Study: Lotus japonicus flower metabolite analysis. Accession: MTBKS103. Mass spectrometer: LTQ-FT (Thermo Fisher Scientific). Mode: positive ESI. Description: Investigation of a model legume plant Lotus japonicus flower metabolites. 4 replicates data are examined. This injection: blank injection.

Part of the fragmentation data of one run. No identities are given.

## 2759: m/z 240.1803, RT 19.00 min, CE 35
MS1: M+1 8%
195.075 <999>
196.190 <58>

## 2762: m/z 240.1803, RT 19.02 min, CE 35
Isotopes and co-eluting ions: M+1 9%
195.078 <999>
196.192 <70>

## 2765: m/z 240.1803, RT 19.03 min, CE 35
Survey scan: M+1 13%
195.100 <999>
196.224 <78>

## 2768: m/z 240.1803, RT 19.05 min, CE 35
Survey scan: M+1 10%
195.070 <999>
196.197 <66>

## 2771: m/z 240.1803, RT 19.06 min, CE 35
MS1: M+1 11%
195.143 <999>
196.156 <76>

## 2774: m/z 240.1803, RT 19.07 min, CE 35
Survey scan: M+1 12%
195.098 <999>
196.224 <60>

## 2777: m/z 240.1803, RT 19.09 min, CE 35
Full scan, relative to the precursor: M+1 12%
195.114 <999>
196.112 <69>

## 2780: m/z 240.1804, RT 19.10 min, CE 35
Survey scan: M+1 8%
195.085 <999>
196.218 <70>

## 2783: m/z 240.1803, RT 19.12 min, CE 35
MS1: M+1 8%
195.096 <999>
196.145 <64>

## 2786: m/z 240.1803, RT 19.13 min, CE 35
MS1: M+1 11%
195.067 <999>
196.108 <69>

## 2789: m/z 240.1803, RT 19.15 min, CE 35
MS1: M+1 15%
195.104 <999>
196.176 <63>

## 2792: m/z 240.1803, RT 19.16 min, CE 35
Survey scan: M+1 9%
195.098 <999>
196.177 <69>

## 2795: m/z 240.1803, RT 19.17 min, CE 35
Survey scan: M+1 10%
195.086 <999>
196.201 <70>

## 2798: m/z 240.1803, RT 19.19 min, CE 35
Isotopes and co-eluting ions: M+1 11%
195.091 <999>
196.083 <61>

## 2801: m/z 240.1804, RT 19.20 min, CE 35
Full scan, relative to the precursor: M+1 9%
195.100 <999>
196.125 <68>

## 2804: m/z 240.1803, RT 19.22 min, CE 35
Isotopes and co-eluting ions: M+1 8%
195.054 <999>
196.101 <63>

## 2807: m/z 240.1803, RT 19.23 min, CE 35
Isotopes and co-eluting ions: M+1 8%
195.101 <999>
196.200 <72>

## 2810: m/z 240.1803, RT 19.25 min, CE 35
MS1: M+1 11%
195.098 <999>
196.152 <71>

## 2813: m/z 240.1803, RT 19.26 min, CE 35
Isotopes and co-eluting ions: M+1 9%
195.115 <999>
196.105 <72>

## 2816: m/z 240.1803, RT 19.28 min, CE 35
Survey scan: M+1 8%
195.062 <999>
196.103 <72>

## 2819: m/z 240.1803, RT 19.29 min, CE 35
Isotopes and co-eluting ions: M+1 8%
195.090 <999>
196.105 <68>

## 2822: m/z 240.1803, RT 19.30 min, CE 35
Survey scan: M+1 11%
195.080 <999>
196.197 <75>

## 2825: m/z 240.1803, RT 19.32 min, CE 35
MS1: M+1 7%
195.117 <999>
196.129 <62>

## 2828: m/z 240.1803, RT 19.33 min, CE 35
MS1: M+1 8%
195.086 <999>
196.112 <65>

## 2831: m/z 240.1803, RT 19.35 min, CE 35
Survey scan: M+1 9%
195.090 <999>
196.093 <73>

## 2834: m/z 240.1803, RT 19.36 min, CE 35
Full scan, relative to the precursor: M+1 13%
195.075 <999>
196.191 <71>

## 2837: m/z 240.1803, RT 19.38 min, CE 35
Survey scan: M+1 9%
195.136 <999>
196.150 <66>

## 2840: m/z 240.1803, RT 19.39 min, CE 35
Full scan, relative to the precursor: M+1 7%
195.134 <999>
196.193 <63>

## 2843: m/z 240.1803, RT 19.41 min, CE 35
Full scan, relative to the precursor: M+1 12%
195.117 <999>
196.128 <67>

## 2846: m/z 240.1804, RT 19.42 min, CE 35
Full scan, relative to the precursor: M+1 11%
195.128 <999>
196.119 <61>

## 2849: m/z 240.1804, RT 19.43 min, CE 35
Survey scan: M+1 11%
195.107 <999>
196.206 <67>

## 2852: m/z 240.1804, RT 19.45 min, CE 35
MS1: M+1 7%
195.121 <999>
196.173 <72>

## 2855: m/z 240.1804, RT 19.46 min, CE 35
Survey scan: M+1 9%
195.078 <999>
196.113 <66>

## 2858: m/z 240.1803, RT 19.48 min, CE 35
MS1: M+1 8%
195.066 <999>
196.193 <69>

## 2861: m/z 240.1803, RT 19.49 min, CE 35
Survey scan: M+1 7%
195.126 <999>
196.138 <64>

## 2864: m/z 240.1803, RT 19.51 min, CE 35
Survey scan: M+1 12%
195.087 <999>
196.186 <61>

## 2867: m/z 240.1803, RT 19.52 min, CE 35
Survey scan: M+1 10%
195.089 <999>
196.205 <67>

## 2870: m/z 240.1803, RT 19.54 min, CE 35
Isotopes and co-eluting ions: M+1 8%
195.066 <999>
196.108 <68>

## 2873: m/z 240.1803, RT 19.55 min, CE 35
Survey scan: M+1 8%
195.111 <999>
196.207 <73>

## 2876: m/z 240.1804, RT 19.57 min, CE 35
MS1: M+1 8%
195.101 <999>
196.183 <71>

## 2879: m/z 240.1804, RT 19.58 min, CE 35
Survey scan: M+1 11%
195.059 <999>
196.113 <65>

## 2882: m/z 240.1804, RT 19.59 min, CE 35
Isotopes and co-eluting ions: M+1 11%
195.110 <999>
196.144 <76>

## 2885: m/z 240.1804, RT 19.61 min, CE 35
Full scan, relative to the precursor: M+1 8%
195.123 <999>
196.215 <81>

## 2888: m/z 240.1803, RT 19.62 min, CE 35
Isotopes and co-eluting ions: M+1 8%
195.117 <999>
196.149 <77>

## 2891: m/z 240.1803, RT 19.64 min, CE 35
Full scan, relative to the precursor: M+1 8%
195.120 <999>
196.186 <68>

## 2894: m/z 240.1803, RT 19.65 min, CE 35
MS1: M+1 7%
195.124 <999>
196.184 <68>

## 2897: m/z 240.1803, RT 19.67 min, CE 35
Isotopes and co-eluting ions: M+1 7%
195.081 <999>
196.093 <68>

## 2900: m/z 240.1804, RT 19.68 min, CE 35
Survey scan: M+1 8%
195.127 <999>
196.142 <70>

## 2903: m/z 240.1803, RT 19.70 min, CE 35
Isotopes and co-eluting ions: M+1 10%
195.099 <999>
196.173 <75>

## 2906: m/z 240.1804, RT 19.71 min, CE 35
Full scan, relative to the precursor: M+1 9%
195.088 <999>
196.123 <72>

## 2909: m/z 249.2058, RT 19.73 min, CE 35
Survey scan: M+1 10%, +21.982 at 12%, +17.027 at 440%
101.098 <51>
114.999 <342>
117.069 <111>
132.959 <23>
173.032 <999>
174.128 <59>
175.103 <62>
231.082 <49>

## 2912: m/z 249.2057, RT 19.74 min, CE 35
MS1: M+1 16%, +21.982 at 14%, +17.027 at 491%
100.987 <55>
114.976 <322>
133.063 <13>
173.011 <999>
174.031 <41>
174.986 <62>
191.081 <13>
208.959 <11>
231.105 <46>

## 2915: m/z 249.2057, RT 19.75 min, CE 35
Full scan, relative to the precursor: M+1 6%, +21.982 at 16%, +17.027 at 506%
101.034 <51>
115.076 <333>
117.104 <114>
133.013 <17>
172.977 <999>
173.965 <42>
174.983 <55>
191.135 <14>
209.007 <13>
231.077 <50>

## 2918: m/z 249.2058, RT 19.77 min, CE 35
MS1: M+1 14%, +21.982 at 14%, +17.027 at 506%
101.113 <56>
115.015 <313>
115.950 <12>
117.115 <103>
133.072 <13>
173.016 <999>
174.105 <32>
175.008 <65>
190.904 <14>
231.170 <44>

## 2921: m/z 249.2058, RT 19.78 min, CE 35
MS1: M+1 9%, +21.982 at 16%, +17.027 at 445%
101.029 <60>
114.998 <326>
116.096 <19>
117.112 <109>
173.060 <999>
174.191 <58>
175.073 <52>
191.117 <12>
231.000 <55>

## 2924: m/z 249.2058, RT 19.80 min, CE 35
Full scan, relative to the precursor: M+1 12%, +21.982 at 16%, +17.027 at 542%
101.012 <42>
114.977 <311>
133.120 <27>
173.011 <999>
174.095 <51>
175.004 <51>
191.121 <15>
231.044 <42>

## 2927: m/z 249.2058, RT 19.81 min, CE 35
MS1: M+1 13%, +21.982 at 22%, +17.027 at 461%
100.988 <72>
114.946 <371>
116.900 <152>
133.050 <19>
135.149 <12>
173.010 <999>
174.110 <51>
175.160 <48>
231.181 <35>

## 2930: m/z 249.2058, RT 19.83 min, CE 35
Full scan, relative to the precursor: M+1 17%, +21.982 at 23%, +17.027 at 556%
97.100 <11>
114.975 <341>
117.141 <135>
133.086 <17>
159.051 <11>
173.036 <999>
175.130 <70>
206.961 <12>
231.046 <49>

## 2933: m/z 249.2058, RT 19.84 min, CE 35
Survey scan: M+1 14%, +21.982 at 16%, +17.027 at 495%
101.034 <53>
114.976 <273>
117.024 <104>
132.923 <15>
173.037 <999>
174.158 <56>
175.080 <56>
231.251 <33>

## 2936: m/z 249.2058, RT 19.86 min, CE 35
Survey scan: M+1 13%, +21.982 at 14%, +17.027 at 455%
101.085 <54>
115.012 <339>
133.119 <19>
172.984 <999>
174.036 <65>
175.110 <47>
191.114 <15>
208.889 <12>
230.956 <43>

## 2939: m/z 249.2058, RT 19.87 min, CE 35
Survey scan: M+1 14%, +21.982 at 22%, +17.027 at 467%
100.950 <54>
114.957 <306>
117.061 <120>
173.037 <999>
174.159 <64>
175.049 <66>
191.039 <11>
231.187 <33>

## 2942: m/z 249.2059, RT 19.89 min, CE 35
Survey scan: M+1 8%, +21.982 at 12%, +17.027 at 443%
101.105 <58>
115.015 <335>
117.070 <115>
133.030 <12>
173.047 <999>
174.118 <39>
175.108 <63>
231.157 <34>

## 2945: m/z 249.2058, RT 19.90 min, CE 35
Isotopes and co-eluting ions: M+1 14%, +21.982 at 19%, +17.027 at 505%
115.016 <349>
133.082 <13>
172.983 <999>
174.065 <59>
175.121 <77>
191.090 <18>
208.998 <13>
231.062 <56>
